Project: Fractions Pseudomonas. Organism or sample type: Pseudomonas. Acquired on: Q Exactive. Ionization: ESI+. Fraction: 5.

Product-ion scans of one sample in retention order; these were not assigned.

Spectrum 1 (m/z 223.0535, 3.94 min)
strong (>30%): 104.0164 149.0233 179.0854 181.1010 195.1166 223.0536
medium (5-30%): 86.0060 120.0443 153.0698 165.0698 167.0852 180.0933 205.1013
weak (<5%): 76.0217 86.9900 87.0138 166.0778 178.0318 181.0670 190.0322 193.1008

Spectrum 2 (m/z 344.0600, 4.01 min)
strong (>30%): 178.0316 179.0352 180.0271 181.0306 344.0615
medium (5-30%): 121.0282 122.0315 146.0269 147.0302 148.0226 177.0735 189.0410 189.0687 190.0722 191.0364 206.0287 207.0298 210.1355 225.0404 227.0369 243.0127 291.1941 303.0862 310.0919
weak (<5%): 90.0371 126.0369 127.0400 136.0420 138.0384 172.0423 209.0263 209.0446 216.1210 228.1462 273.1840 326.0498

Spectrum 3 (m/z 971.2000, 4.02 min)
strong (>30%): 610.0139 711.0619
medium (5-30%): 94.0647 128.0526 168.0088 371.0061 522.9980 667.0691
weak (<5%): 135.0420 136.1599 162.0405 172.0424 248.9216 387.0031 506.0366 564.0259 616.0638 693.0435

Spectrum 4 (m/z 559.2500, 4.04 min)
strong (>30%): 299.0944 299.1251
medium (5-30%): 281.0837 313.0742 317.1054 331.0849
weak (<5%): 171.0330 189.0432 322.1108

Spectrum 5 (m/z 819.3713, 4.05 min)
strong (>30%): 299.0948 317.1055
medium (5-30%): 281.0834 331.0855 523.2137
weak (<5%): 313.0739 322.1107

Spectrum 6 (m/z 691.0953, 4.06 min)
strong (>30%): 349.0252 367.0359
medium (5-30%): 100.0214 128.0527 289.0576 321.0271 397.0615 441.0512 613.1165 691.0922
weak (<5%): 146.0267 172.0424 189.0688 263.0431 280.0042 303.0176 303.0380 316.0454 323.0475 383.9926 486.0730 487.0554 494.0438 553.1156 647.1044

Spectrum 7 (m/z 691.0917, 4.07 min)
strong (>30%): 349.0253 367.0359
medium (5-30%): 100.0200 128.0511 289.0580 321.0273 397.0617 441.0514 691.0935
weak (<5%): 146.0270 172.0427 263.0417 303.0176 303.0377 323.0467 342.0376 369.0322 383.9939 486.0736 553.1152 613.1192

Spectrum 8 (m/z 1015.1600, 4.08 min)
strong (>30%): 349.0253 367.0360 691.0952
medium (5-30%): 100.0215 128.0527 321.0277 397.0612 441.0514 486.0738 613.1183
weak (<5%): 146.0269 172.0424 189.0691 263.0422 289.0577 303.0369 325.0677 342.0396 383.9953 469.0477 553.1146 647.1014

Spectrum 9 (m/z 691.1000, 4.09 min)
strong (>30%): 349.0253 367.0359
medium (5-30%): 100.0215 128.0527 289.0581 321.0277 383.9932 397.0620 441.0513 613.1177 691.0951
weak (<5%): 263.0425 280.0039 303.0174 303.0380 323.0472 486.0727 487.0579 494.0441 553.1163 579.1314 647.1042

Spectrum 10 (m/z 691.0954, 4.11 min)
strong (>30%): 349.0252 367.0359
medium (5-30%): 100.0197 128.0508 289.0575 321.0270 397.0618 441.0508 613.1180 691.0909
weak (<5%): 172.0409 189.0694 263.0420 280.0031 303.0177 303.0365 383.9930 486.0735 487.0580 553.1191

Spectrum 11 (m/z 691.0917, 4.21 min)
strong (>30%): 349.0253 367.0360
medium (5-30%): 100.0214 128.0528 289.0580 321.0284 397.0627 441.0515 613.1152 691.0851
weak (<5%): 303.0164 303.0380 369.0345 383.9928 385.0276 486.0753 673.0676

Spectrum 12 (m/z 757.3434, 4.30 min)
strong (>30%): 181.1010
medium (5-30%): 166.0780 179.0856 195.1169 241.1219 277.1140
weak (<5%): 141.0699 153.0699 223.1120

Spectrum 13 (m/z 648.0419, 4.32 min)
strong (>30%): 136.0425 219.0348 249.9987 264.0143
medium (5-30%): 102.9670 120.0443 130.9619 137.0054 206.0272 220.0424 222.0224 223.0240 252.0144 288.0140 323.0157 324.0179 365.9718 648.0402
weak (<5%): 90.0376 325.0298 385.0355 515.0245

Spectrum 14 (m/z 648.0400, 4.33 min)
strong (>30%): 120.0444 136.0426 219.0344 249.9991 264.0147
medium (5-30%): 130.9616 137.0056 220.0429 222.0221 223.0249 323.0160 324.0175 365.9735
weak (<5%): 88.0389 102.9670 104.9479 206.0263 211.7515 463.0195 543.3867 590.6675 637.0510 648.0486

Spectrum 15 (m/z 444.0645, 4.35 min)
strong (>30%): 178.0320 206.0269 222.0220 224.0376
medium (5-30%): 120.0443 137.0055 176.0163 205.0428 208.0424 221.0379 408.0461
weak (<5%): 394.0646 412.0784

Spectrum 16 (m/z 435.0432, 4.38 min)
strong (>30%): 228.0089
medium (5-30%): 210.0372 230.0246
weak (<5%): 139.0016 303.2437

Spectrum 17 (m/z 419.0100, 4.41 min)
strong (>30%): 289.0088 333.9888
medium (5-30%): 293.0033 301.0088 307.0189 320.9980
weak (<5%): 146.0596 274.9937 300.0005 365.0398

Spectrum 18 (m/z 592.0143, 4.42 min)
strong (>30%): 474.9880 592.0134
medium (5-30%): 100.0215 128.0533 146.0271 358.9973 490.9629
weak (<5%): 94.0653 124.1265 142.0641 301.0071 389.0053 404.9996 428.9849 429.7167 444.9600 456.9742 472.9729 488.0133

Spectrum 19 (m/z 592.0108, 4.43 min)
strong (>30%): 474.9867 592.0123
medium (5-30%): 100.0213 128.0531 146.0273 358.9981 404.9967 428.9843 444.9596 472.9698 490.9584
weak (<5%): 94.0650 216.8575 291.3181 301.0121 312.9824 316.9855 368.0405 436.9914

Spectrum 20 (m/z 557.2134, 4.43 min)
strong (>30%): 100.0215 188.0942 201.1020 235.0897 279.0615
medium (5-30%): 173.0708 187.0864 189.1019 247.0898 257.1166 493.2138 539.2023
weak (<5%): 180.0478 511.2314 557.2090

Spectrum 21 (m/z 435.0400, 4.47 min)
strong (>30%): 208.0426 210.0377 228.0090
medium (5-30%): 120.0444 137.0053 139.0010 209.0462 230.0239 417.0757
weak (<5%): 121.0277 178.0318 284.8776

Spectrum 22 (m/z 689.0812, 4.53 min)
strong (>30%): 319.0322 325.0671 349.0260 365.0203 367.0361 383.0309
medium (5-30%): 128.0529 172.0425 190.0306 275.0433 289.0587 293.0526 303.0193 321.0296 689.0807
weak (<5%): 103.1291 103.9991

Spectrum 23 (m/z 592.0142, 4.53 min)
strong (>30%): 474.9895 592.0150
medium (5-30%): 100.0215 128.0527 146.0268 343.0048 358.9984 389.0067 405.0023 428.9855 444.9625 456.9773 488.0197 490.9672
weak (<5%): 94.0652 178.0316 361.0144 446.9831

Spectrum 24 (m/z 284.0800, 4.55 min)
strong (>30%): 189.0978 202.1055 236.0930 238.0888
medium (5-30%): 174.0744 188.0944 201.1023 203.1131 204.1104 235.0894 237.0843 284.0762
weak (<5%): 190.1024 191.1019

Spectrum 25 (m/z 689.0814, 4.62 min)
strong (>30%): 319.0337 321.0295 325.0668 349.0253 365.0201 367.0362 383.0310
medium (5-30%): 128.0528 172.0427 190.0326 293.0526 303.0177
weak (<5%): 100.0214 146.0267 178.0332 191.8604 250.0229 263.0421 268.0217 275.0432 280.0039 289.0575 572.0386 689.0801

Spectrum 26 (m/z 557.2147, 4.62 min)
strong (>30%): 100.0215 188.0942 201.1019 279.0616
medium (5-30%): 173.0708 187.0868 511.2267
weak (<5%): 175.0871 281.0783

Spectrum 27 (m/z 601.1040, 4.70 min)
strong (>30%): 190.0320 336.0799 601.1030
medium (5-30%): 205.0431 220.0426 229.0424 311.0304 348.0803 365.0413 367.0570 382.0681 394.0680 418.0680 430.0678
weak (<5%): 98.9899 120.0443 128.9827 137.0058 161.0713 178.0322 208.0420 216.0479 217.0423 218.0276 219.0589 231.0583 248.0195 263.0305 277.0468 379.0568 395.0512 448.0775

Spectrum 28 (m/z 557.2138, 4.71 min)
strong (>30%): 100.0216 188.0943 279.0616
medium (5-30%): 173.0710 187.0866 201.1020 511.2271
weak (<5%): 190.0326 247.0891

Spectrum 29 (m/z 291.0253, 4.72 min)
strong (>30%): 217.0431 291.0249
medium (5-30%): 177.0725 195.1166 241.1221 245.0991 263.0312 273.0934 273.1475
weak (<5%): 143.9940 252.9753 264.2669

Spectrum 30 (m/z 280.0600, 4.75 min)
strong (>30%): 190.0320 208.0427 280.0636
medium (5-30%): 100.0215 101.0251 120.0444 178.0321
weak (<5%): 89.0056 181.0508 182.1536
